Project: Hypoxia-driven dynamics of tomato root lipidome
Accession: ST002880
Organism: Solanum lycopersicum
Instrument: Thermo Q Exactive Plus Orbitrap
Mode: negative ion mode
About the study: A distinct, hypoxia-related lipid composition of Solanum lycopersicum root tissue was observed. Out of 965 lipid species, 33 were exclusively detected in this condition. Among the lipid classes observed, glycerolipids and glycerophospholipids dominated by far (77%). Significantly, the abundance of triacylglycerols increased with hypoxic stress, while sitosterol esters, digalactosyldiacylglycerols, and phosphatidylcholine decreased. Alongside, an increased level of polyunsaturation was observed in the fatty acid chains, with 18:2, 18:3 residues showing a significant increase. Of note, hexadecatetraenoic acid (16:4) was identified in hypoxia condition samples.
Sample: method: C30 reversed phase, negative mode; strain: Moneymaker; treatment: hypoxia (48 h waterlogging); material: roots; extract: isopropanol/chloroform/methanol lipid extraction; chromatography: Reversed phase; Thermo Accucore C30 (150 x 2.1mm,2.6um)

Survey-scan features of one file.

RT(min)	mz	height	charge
8.97	224.880	2.4e5	-
8.97	117.924	2.1e5	-
8.97	283.264	1.9e5	-
8.97	118.935	1.6e5	-
8.97	115.915	1.5e5	-
8.97	330.857	1.5e5	-
8.97	187.888	1.5e5	-
8.97	135.894	1.4e5	-
8.97	329.270	1.1e5	-
8.97	192.890	9.6e4	-
8.97	158.892	7.6e4	-
8.97	164.895	7.5e4	-
8.97	381.195	6.7e4	-
8.97	629.126	6.6e4	1
8.97	150.888	6.2e4	-
8.97	399.184	6.0e4	-
8.97	827.472	5.6e4	1
8.97	137.891	5.3e4	-
8.97	132.972	5.2e4	-
8.99	220.877	4.2e5	-
8.99	219.878	3.7e5	-
8.99	216.879	3.4e5	-
8.99	593.406	2.5e5	1
8.99	113.023	2.3e5	-
8.99	221.878	2.1e5	-
8.99	184.889	1.5e5	1
8.99	189.888	1.1e5	-
8.99	953.548	8.4e4	-
8.99	161.893	8.3e4	-
8.99	212.849	8.0e4	-
8.99	132.899	7.7e4	-
8.99	193.086	6.4e4	-
9.02	188.887	1.6e5	-
9.02	115.915	1.1e5	-
9.05	394.275	1.2e5	-
9.05	112.981	1.2e5	-
9.05	170.832	5.5e4	-
9.07	619.422	4.5e5	-
9.07	528.399	1.3e5	-
9.07	157.900	1.1e5	-
9.10	655.443	5.2e4	-
9.13	683.474	1.5e5	1
9.18	620.425	1.6e5	-
9.21	399.348	1.2e5	1
9.23	706.445	8.0e4	1
9.26	303.899	4.2e5	1
9.26	837.483	2.6e5	1
9.26	112.946	1.4e5	-
9.26	257.909	9.8e4	-
9.26	332.827	8.1e4	-
9.26	116.923	6.1e4	-
9.29	156.894	1.0e5	-
9.29	200.851	8.8e4	-
9.29	197.856	5.3e4	-
9.34	594.378	1.8e5	1
9.34	904.460	6.8e4	-
9.37	343.853	5.6e4	-
9.39	857.467	7.3e4	1
9.39	213.918	5.8e4	-
9.42	633.437	5.3e4	-
9.45	112.945	1.4e5	-
9.45	820.514	1.4e5	1
9.45	903.457	1.2e5	-
9.45	144.928	6.4e4	-
9.47	112.988	1.5e5	-
9.47	669.458	1.3e5	1
9.47	127.039	7.7e4	-
9.50	608.394	1.2e5	1
9.50	115.915	9.7e4	-
9.50	842.556	7.6e4	1
9.50	116.931	6.0e4	-
9.50	816.540	5.4e4	1
9.50	588.431	5.3e4	-
9.53	199.850	4.2e5	-
9.53	801.457	1.1e5	1
9.53	808.514	5.3e4	-
9.55	697.490	1.6e5	1
9.55	160.935	1.5e5	-
9.58	663.404	9.8e4	1
9.61	117.918	4.9e5	-
9.61	113.023	2.1e5	-
9.61	112.980	1.5e5	-
9.61	115.960	1.2e5	-
9.61	341.306	9.9e4	-
9.61	228.906	7.8e4	-
9.61	115.941	7.6e4	-
9.61	144.916	6.7e4	-
9.61	778.467	6.6e4	-
9.61	841.488	5.6e4	-
9.63	116.924	8.2e4	-
9.66	607.422	1.9e5	1
9.66	193.931	5.1e4	-
9.69	130.928	2.8e5	-
9.69	115.924	1.2e5	-
9.71	158.968	1.2e5	-
9.71	765.472	1.1e5	-
9.71	115.915	1.1e5	-
9.71	732.461	5.6e4	1
9.74	115.961	6.6e4	-
9.74	144.928	6.5e4	-
9.77	194.082	1.5e5	-
9.77	116.924	7.2e4	-
9.77	762.472	6.7e4	-
9.80	429.295	3.1e5	1
9.80	803.197	2.2e5	-
9.80	804.198	1.8e5	1
9.80	159.041	6.2e4	-
9.80	655.480	5.4e4	-
9.80	728.488	5.2e4	-
9.82	127.039	8.5e4	-
9.82	239.060	6.1e4	-
9.85	619.422	3.4e5	1
9.85	683.474	2.9e5	1
9.87	117.918	4.2e5	-
9.93	113.023	2.2e5	-
9.93	829.488	1.6e5	1
9.93	158.990	5.3e4	-
9.96	112.988	1.6e5	-
9.96	115.924	1.3e5	-
9.96	158.981	1.1e5	-
9.96	955.564	1.1e5	1
9.96	158.911	8.6e4	-
9.96	116.924	8.0e4	-
9.96	806.196	7.1e4	-
9.96	116.932	6.2e4	-
9.96	116.887	5.8e4	-
9.98	112.980	1.5e5	-
9.98	665.419	5.7e4	-
9.98	115.925	5.2e4	-
10.01	158.968	1.1e5	-
10.01	115.915	1.1e5	-
10.01	128.927	1.0e5	-
10.01	158.969	9.9e4	-
10.01	135.894	8.1e4	-
10.01	119.923	7.6e4	-
10.01	144.916	6.5e4	-
10.01	803.472	5.8e4	-
10.04	633.438	1.4e5	1
10.04	158.982	1.1e5	-
10.04	332.827	6.7e4	-
10.04	116.968	6.5e4	-
10.04	144.979	6.5e4	-
10.04	112.998	6.4e4	-
10.04	590.447	6.2e4	1
10.06	113.023	2.2e5	-
10.06	112.980	1.6e5	-
10.06	477.395	9.6e4	1
10.09	638.441	2.8e5	1
10.09	173.925	1.9e5	-
10.12	550.388	2.5e5	1
10.12	597.189	1.5e5	-
10.12	551.199	1.0e5	1
10.17	669.496	8.4e4	1
10.17	109.177	5.7e4	-
10.17	730.511	5.3e4	-
10.22	839.499	3.1e5	1
10.22	112.997	6.5e4	-
10.24	697.490	4.0e5	1
10.26	708.462	2.2e5	1
10.27	817.488	2.8e5	1
10.27	728.533	6.2e4	-
10.28	437.206	7.1e4	-
10.30	109.066	1.8e5	-
10.30	692.438	1.6e5	-
10.30	608.394	1.4e5	1
10.30	109.178	9.6e4	-
10.33	116.924	5.6e4	-
10.38	691.435	3.5e5	-
10.38	188.887	1.3e5	-
10.38	157.900	9.8e4	-
10.38	112.998	6.6e4	-
10.41	117.918	4.2e5	-
10.41	259.901	3.0e5	1
10.41	218.878	2.1e5	-
10.41	160.917	1.8e5	-
10.41	201.859	1.5e5	-
10.41	333.856	1.2e5	-
10.41	334.855	1.1e5	-
10.41	330.857	1.0e5	-
10.41	135.894	9.4e4	-
10.41	127.039	8.7e4	-
10.41	192.890	8.5e4	-
10.41	189.888	7.8e4	-
10.41	838.434	7.7e4	1
10.41	780.483	7.6e4	1
10.41	274.896	7.3e4	-
10.41	158.892	5.9e4	-
10.41	622.411	5.8e4	1
10.41	144.866	5.1e4	-
10.44	222.878	4.9e5	-
10.44	621.438	4.9e5	1
10.44	220.877	3.7e5	-
10.44	216.879	3.0e5	-
10.44	221.878	2.1e5	-
10.44	136.890	2.1e5	-
10.44	224.880	1.9e5	-
10.44	336.856	1.7e5	-
10.44	187.888	1.2e5	-
10.44	186.887	7.8e4	-
10.44	335.856	7.2e4	-
10.44	338.858	6.6e4	-
10.44	332.855	5.6e4	-
10.44	212.849	5.5e4	-
10.46	806.498	1.6e5	1
10.46	144.928	5.4e4	-
10.49	791.495	2.2e5	1
10.49	113.023	1.3e5	-
10.52	545.357	2.9e5	1
10.52	193.038	6.4e4	-
10.52	591.364	5.5e4	-
10.54	112.989	1.3e5	-
10.54	574.451	1.2e5	1
10.57	810.530	2.4e5	1
10.57	712.493	1.8e5	1
10.57	616.462	1.1e5	1
10.57	158.981	1.0e5	-
10.60	591.430	3.1e5	1
10.60	643.179	2.3e5	1
10.60	597.189	2.0e5	1
10.60	796.514	1.7e5	1
10.60	112.945	1.5e5	-
10.60	595.398	7.7e4	-
10.60	164.895	6.8e4	-
10.60	583.137	6.1e4	1
10.62	789.517	1.8e5	1
10.62	115.878	9.4e4	-
10.62	158.909	8.3e4	-
10.62	401.327	7.1e4	-
10.62	469.315	6.2e4	-
10.65	437.206	9.4e4	1
10.65	629.127	6.8e4	-
10.65	843.504	6.6e4	-
10.68	772.514	4.0e5	1
10.68	115.915	1.1e5	-
10.68	115.960	1.0e5	-
10.68	159.040	9.1e4	-
10.68	784.514	8.6e4	-
10.68	144.916	6.4e4	-
10.68	116.923	5.5e4	-
10.70	114.933	4.6e5	-
10.70	130.928	2.9e5	-
10.70	113.023	2.2e5	-
10.70	162.892	1.7e5	-
10.70	711.506	7.7e4	-
10.70	144.959	7.3e4	-
10.70	144.928	6.4e4	-
10.70	112.998	6.4e4	-
10.70	144.979	5.9e4	-
10.70	146.930	5.7e4	-
10.73	729.472	1.7e5	1
10.73	213.910	1.6e5	-
10.73	708.462	1.0e5	1
10.73	619.481	9.4e4	-
10.73	417.876	8.3e4	-
10.73	805.487	8.0e4	-
10.73	198.864	6.6e4	-
10.76	303.899	2.9e5	-
10.76	256.906	1.4e5	-
10.76	128.927	9.8e4	-
10.76	260.899	8.5e4	-
10.76	343.853	5.9e4	-
10.79	160.990	8.1e4	-
10.79	127.039	6.9e4	-
10.79	116.931	6.2e4	-
10.81	117.918	5.0e5	-
10.81	116.924	7.8e4	-
10.81	115.959	7.5e4	-
10.81	842.556	6.0e4	-
10.84	199.850	3.0e5	-
10.84	200.851	8.9e4	-
10.84	561.420	8.2e4	-
10.84	340.860	7.2e4	-
10.84	206.883	7.2e4	-
10.87	618.478	2.4e5	-
10.87	824.545	1.5e5	1
10.87	115.915	1.0e5	-
10.87	257.909	9.3e4	-
10.87	119.923	8.2e4	-
10.87	210.916	7.8e4	-
10.87	134.926	7.7e4	-
10.87	304.899	7.0e4	-
10.89	778.504	2.6e5	1
10.89	341.857	1.5e5	-
10.89	160.935	1.3e5	-
10.89	332.827	9.2e4	-
10.89	161.893	8.4e4	-
10.89	115.923	7.6e4	-
10.89	204.882	6.2e4	-
10.89	116.886	5.6e4	-
10.92	342.855	1.7e5	-
10.92	261.914	9.6e4	-
10.92	816.540	5.2e4	-
10.95	127.039	7.8e4	-
10.95	228.906	7.3e4	-
10.97	722.477	1.9e5	1
11.00	112.946	1.6e5	-
11.00	752.524	1.5e5	1
11.00	114.989	1.3e5	-
11.00	158.910	8.7e4	-
11.00	144.866	5.9e4	-
11.00	116.923	5.9e4	-
11.03	114.933	4.4e5	-
11.03	134.921	2.0e5	-
11.03	772.514	1.3e5	-
11.03	158.981	1.1e5	-
11.03	159.041	8.9e4	-
11.03	248.960	7.0e4	-
11.03	696.462	6.7e4	1
11.03	158.983	5.3e4	-
11.03	743.487	5.2e4	-
11.03	242.906	5.0e4	-
11.05	717.472	2.0e5	1
11.05	112.980	1.6e5	-
11.05	793.511	1.6e5	-
11.05	957.580	1.3e5	1
11.05	115.915	1.0e5	-
11.08	145.050	4.0e5	-
11.08	100.925	3.9e5	-
11.08	456.219	1.5e5	1
11.08	564.404	1.1e5	-
11.08	115.941	6.5e4	-
11.08	113.024	5.4e4	-
11.11	684.461	3.2e5	1
11.11	226.978	3.0e5	-
11.11	744.527	2.0e5	1
11.11	526.448	1.6e5	1
11.11	102.931	1.4e5	-
11.11	176.912	1.1e5	-
11.11	158.969	1.1e5	-
11.11	115.879	1.0e5	-
11.11	411.221	8.8e4	-
11.11	594.435	8.0e4	1
11.11	640.426	7.4e4	-
11.11	667.435	7.1e4	1
11.11	146.938	6.0e4	-
11.11	144.916	5.7e4	-
11.11	116.886	5.6e4	-
11.11	840.540	5.0e4	-
11.13	112.981	1.4e5	-
11.13	112.944	1.2e5	-
11.13	158.968	1.2e5	-
11.13	794.497	8.7e4	1
11.13	116.924	8.4e4	-
11.13	158.908	7.5e4	-
11.13	144.928	6.7e4	-
11.16	920.596	5.0e5	1
11.16	112.988	1.6e5	-
11.16	784.514	1.3e5	1
11.16	725.522	6.7e4	-
11.19	551.199	9.9e4	1
11.19	158.990	5.9e4	-
11.19	726.507	5.1e4	1
11.21	776.554	3.2e5	1
11.21	146.922	2.3e5	-
11.21	819.503	2.1e5	1
11.21	741.472	7.7e4	1
11.27	841.514	2.4e5	1
11.27	973.475	6.7e4	-
11.29	710.477	1.9e5	-
11.32	714.509	1.3e5	-
11.33	974.475	5.2e4	-
11.38	764.525	9.5e4	1
11.40	711.480	9.3e4	1
11.40	636.425	7.8e4	-
11.42	117.935	4.2e5	-
11.42	239.060	1.4e5	-
11.42	313.079	8.1e4	-
11.45	933.504	2.7e5	1
11.45	887.514	2.2e5	1
11.47	575.435	1.4e5	-
11.49	739.456	1.3e5	1
11.51	655.435	8.9e4	-
11.51	789.515	6.9e4	-
11.54	158.967	7.7e4	-
11.57	142.928	3.3e5	-
11.57	782.498	1.7e5	1
11.57	333.856	6.2e4	-
11.60	258.901	4.5e5	-
11.60	200.858	2.6e5	-
11.60	798.530	1.7e5	-
11.60	226.978	1.6e5	-
11.60	112.988	1.5e5	-
11.60	158.981	1.0e5	-
11.60	259.901	1.0e5	-
11.60	303.899	9.9e4	-
11.60	765.474	8.0e4	-
11.60	160.934	7.9e4	-
11.60	341.858	7.5e4	-
11.60	336.856	6.2e4	-
11.62	145.930	2.6e5	-
11.62	791.532	2.1e5	-
11.62	146.922	1.9e5	-
11.62	765.516	1.7e5	1
11.62	813.548	1.2e5	-
11.62	597.189	1.2e5	-
11.62	199.850	1.1e5	-
11.62	696.461	1.1e5	1
11.62	551.199	1.0e5	-
11.62	342.855	1.0e5	-
11.62	407.169	9.7e4	-
